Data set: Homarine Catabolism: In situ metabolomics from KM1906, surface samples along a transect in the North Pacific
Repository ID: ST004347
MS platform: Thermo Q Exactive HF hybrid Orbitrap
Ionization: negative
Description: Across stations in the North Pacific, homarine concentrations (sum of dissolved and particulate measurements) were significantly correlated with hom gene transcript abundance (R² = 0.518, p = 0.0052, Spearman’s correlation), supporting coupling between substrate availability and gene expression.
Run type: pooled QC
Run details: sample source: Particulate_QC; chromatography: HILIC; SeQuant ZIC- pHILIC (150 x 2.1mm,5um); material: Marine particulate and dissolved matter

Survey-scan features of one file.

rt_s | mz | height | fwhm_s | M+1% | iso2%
798 | 131.035 | 3.3e5 | 11 | - | -
798 | 171.067 | 3.2e5 | 10 | - | -
798 | 130.040 | 3.0e5 | 9 | - | -
798 | 118.040 | 2.5e5 | 9 | - | -
798 | 95.024 | 2.1e5 | 11 | - | -
798 | 173.083 | 1.5e5 | 9 | - | -
798 | 125.035 | 1.4e5 | 11 | - | -
798 | 69.008 | 1.0e5 | 18 | - | -
798 | 133.040 | 8.9e4 | 7 | - | -
798 | 165.077 | 7.4e4 | 7 | - | -
798 | 74.024 | 7.3e4 | 37 | - | -
798 | 104.024 | 7.2e4 | 7 | - | -
798 | 166.061 | 6.6e4 | 5 | - | -
798 | 201.078 | 6.5e4 | 8 | - | -
798 | 174.078 | 5.7e4 | 6 | - | -
799 | 122.035 | 3.3e5 | 9 | - | -
799 | 107.043 | 1.8e5 | 9 | - | -
799 | 173.046 | 1.1e5 | 9 | - | -
799 | 111.019 | 9.0e4 | 10 | - | -
799 | 216.089 | 8.8e4 | 8 | - | -
799 | 112.998 | 8.7e4 | 27 | - | -
799 | 152.046 | 8.2e4 | 14 | - | -
799 | 259.023 | 6.4e4 | 24 | - | -
799 | 188.954 | 5.9e4 | 11 | - | -
799 | 172.007 | 5.1e4 | 9 | - | -
799 | 503.162 | 2.1e5 | 17 | 28 | -
799 | 179.056 | 1.5e5 | 10 | - | -
800 | 61.115 | 1.4e5 | 20 | - | -
800 | 270.066 | 1.3e5 | 75 | - | -
800 | 212.017 | 1.2e5 | 51 | - | -
800 | 212.876 | 1.2e5 | 14 | - | -
800 | 198.968 | 6.2e4 | 12 | - | -
800 | 103.039 | 5.9e4 | 18 | - | -
801 | 198.956 | 1.1e5 | 43 | - | -
802 | 212.132 | 1.1e5 | 41 | - | -
802 | 170.027 | 4.9e4 | 10 | - | -
802 | 68.024 | 4.5e4 | 9 | - | -
803 | 172.976 | 1.8e5 | 111 | - | -
803 | 256.947 | 9.8e4 | 69 | - | -
803 | 128.034 | 5.4e4 | 14 | - | -
804 | 190.918 | 8.7e4 | 63 | - | -
804 | 258.944 | 7.4e4 | 6 | - | -
805 | 162.066 | 1.5e5 | 5 | - | -
805 | 166.061 | 5.7e4 | 7 | - | -
806 | 61.017 | 2.7e5 | 13 | - | -
806 | 135.035 | 5.0e4 | 15 | - | -
808 | 150.950 | 6.0e4 | 13 | - | -
808 | 165.040 | 4.5e4 | 6 | - | -
809 | 241.012 | 2.1e5 | 12 | - | -
809 | 123.019 | 5.2e4 | 13 | - | -
809 | 121.051 | 3.5e5 | 7 | - | -
809 | 133.051 | 2.7e5 | 4 | - | -
809 | 90.009 | 1.8e5 | 18 | - | -
809 | 86.024 | 1.6e5 | 20 | - | -
809 | 160.051 | 1.5e5 | 11 | - | -
809 | 135.055 | 8.5e4 | 12 | - | -
809 | 200.094 | 8.2e4 | 8 | - | -
809 | 325.185 | 6.4e4 | 24 | - | -
809 | 136.978 | 6.2e4 | 12 | - | -
810 | 193.972 | 6.1e4 | 45 | - | -
810 | 138.913 | 6.0e4 | 23 | - | -
811 | 283.630 | 5.2e4 | 12 | - | -
812 | 188.954 | 6.8e4 | 17 | - | -
813 | 214.080 | 3.7e5 | 19 | - | -
813 | 102.988 | 9.0e4 | 28 | - | -
814 | 159.067 | 2.3e5 | 12 | - | -
814 | 133.040 | 8.7e4 | 25 | - | -
814 | 286.912 | 6.3e4 | 9 | - | -
815 | 138.066 | 1.6e5 | 4 | - | -
815 | 149.046 | 1.1e5 | 12 | - | -
815 | 138.019 | 9.9e4 | 46 | - | -
815 | 113.035 | 8.6e4 | 32 | - | -
815 | 146.035 | 6.0e4 | 9 | - | -
816 | 174.974 | 7.4e4 | 45 | - | -
816 | 215.082 | 7.0e4 | 11 | - | -
816 | 227.057 | 5.8e4 | 20 | - | -
816 | 311.169 | 5.8e4 | 9 | - | -
817 | 91.021 | 3.0e5 | 160 | - | -
817 | 165.077 | 5.9e4 | 4 | - | -
817 | 185.083 | 5.8e4 | 5 | - | -
818 | 61.036 | 5.9e4 | 7 | - | -
818 | 159.011 | 5.3e4 | 5 | - | -
819 | 61.017 | 2.9e5 | 10 | - | -
819 | 211.912 | 1.8e5 | 5 | - | -
819 | 214.081 | 3.3e5 | 6 | - | -
819 | 61.017 | 2.1e5 | 3 | - | -
819 | 212.241 | 7.7e4 | 7 | - | -
819 | 89.013 | 7.4e4 | 10 | - | -
819 | 78.958 | 5.5e4 | 9 | - | -
820 | 129.091 | 1.5e5 | 17 | - | -
820 | 144.056 | 1.2e5 | 20 | - | -
820 | 174.066 | 5.4e4 | 7 | - | -
820 | 173.977 | 4.8e4 | 9 | - | -
821 | 93.033 | 2.8e5 | 165 | - | -
821 | 256.236 | 1.4e5 | 17 | - | -
821 | 189.078 | 1.1e5 | 12 | - | -
821 | 76.997 | 6.0e4 | 10 | - | -
821 | 178.061 | 5.3e4 | 5 | - | -
821 | 161.082 | 5.3e4 | 11 | - | -
821 | 140.046 | 5.2e4 | 9 | - | -
